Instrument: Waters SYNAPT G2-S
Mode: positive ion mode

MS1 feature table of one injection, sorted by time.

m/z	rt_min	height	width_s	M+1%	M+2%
657.581	13.36	4.1e2	10	-	-
551.504	13.36	3.8e2	15	-	-
956.715	13.36	3.0e2	5	-	-
951.741	13.36	2.8e2	6	-	-
788.607	13.36	2.8e2	4	-	-
792.570	13.36	2.7e2	2	-	-
774.604	13.36	2.6e2	2	-	-
965.705	13.36	2.4e2	6	-	-
783.577	13.36	4.4e2	4	-	-
474.400	13.36	3.9e2	4	-	-
746.561	13.36	3.4e2	9	-	-
977.730	13.36	3.0e2	2	-	-
383.310	13.36	2.8e2	5	-	-
721.509	13.36	2.7e2	3	-	-
183.194	13.36	2.7e2	6	-	-
833.551	13.36	2.6e2	3	-	-
329.252	13.37	4.9e2	6	-	-
817.585	13.37	3.6e2	2	-	-
623.295	13.37	3.5e2	9	-	-
788.579	13.37	2.8e2	6	-	-
505.390	13.37	2.4e2	2	-	-
945.713	13.37	5.1e2	1	-	-
519.401	13.37	4.1e2	1	-	-
761.598	13.37	3.5e2	2	-	-
907.702	13.37	3.4e2	3	-	-
931.739	13.37	3.1e2	2	-	-
957.706	13.37	2.9e2	7	-	-
731.938	13.37	2.8e2	2	-	-
429.321	13.37	2.8e2	1	-	-
946.792	13.37	2.5e2	3	-	-
789.587	13.37	2.4e2	4	-	-
666.643	13.38	4.7e2	2	-	-
658.514	13.38	4.2e2	2	-	-
628.501	13.38	4.0e2	6	-	-
886.720	13.38	3.9e2	3	-	-
957.694	13.38	3.6e2	5	-	-
631.494	13.38	3.0e2	2	-	-
139.123	13.38	2.5e2	2	-	-
586.592	13.38	2.5e2	2	-	-
615.325	13.38	2.5e2	2	-	-
441.321	13.38	4.8e2	4	-	-
925.681	13.38	3.9e2	5	-	-
985.725	13.38	3.0e2	2	-	-
945.732	13.38	3.0e2	5	-	-
785.568	13.38	2.9e2	3	-	-
937.738	13.38	2.8e2	1	-	-
640.586	13.38	2.3e2	2	-	-
451.364	13.38	4.8e2	1	-	-
685.555	13.38	4.0e2	7	-	-
799.586	13.38	3.2e2	2	-	-
955.755	13.39	4.9e2	9	-	-
885.723	13.39	4.2e2	7	-	-
947.798	13.39	3.9e2	8	-	-
847.591	13.39	3.7e2	2	-	-
946.719	13.39	3.3e2	4	-	-
133.086	13.39	2.9e2	13	-	-
945.760	13.39	2.5e2	3	-	-
762.585	13.39	5.1e2	1	-	-
657.584	13.39	3.6e2	2	-	-
204.087	13.39	3.5e2	12	-	-
961.740	13.39	2.8e2	3	-	-
523.400	13.39	2.6e2	3	-	-
605.475	13.40	3.4e2	3	-	-
691.510	13.40	2.7e2	4	-	-
747.576	13.40	2.4e2	3	-	-
912.728	13.40	4.9e2	4	-	-
958.694	13.40	3.9e2	2	-	-
343.296	13.40	3.7e2	20	-	-
820.659	13.40	2.6e2	2	-	-
812.546	13.40	4.7e2	8	-	-
951.726	13.40	4.4e2	7	44	-
381.249	13.40	3.2e2	4	-	-
942.702	13.40	3.2e2	1	-	-
946.781	13.40	2.6e2	4	-	-
887.732	13.40	2.6e2	3	-	-
443.335	13.40	2.4e2	3	-	-
393.303	13.41	4.9e2	2	-	-
703.538	13.41	4.1e2	3	-	-
429.318	13.41	3.8e2	4	-	-
790.598	13.41	3.0e2	9	-	-
744.441	13.41	2.9e2	3	-	-
926.685	13.41	2.8e2	2	-	-
933.718	13.41	2.4e2	2	-	-
702.538	13.41	5.6e2	5	-	-
284.295	13.41	3.8e2	12	-	-
399.247	13.41	3.0e2	3	-	-
975.711	13.41	3.0e2	3	-	-
899.687	13.41	2.7e2	2	-	-
923.702	13.41	2.7e2	3	-	-
781.596	13.41	2.5e2	2	-	-
350.254	13.41	5.5e2	3	-	-
945.782	13.41	5.5e2	5	-	-
941.708	13.41	4.9e2	2	57	-
494.393	13.41	3.3e2	4	-	-
601.471	13.41	2.8e2	2	-	-
644.496	13.42	4.1e2	4	-	-
761.600	13.42	3.9e2	3	-	-
280.265	13.42	3.8e2	5	-	-
944.718	13.42	3.5e2	7	-	-
144.066	13.42	2.3e2	5	-	-
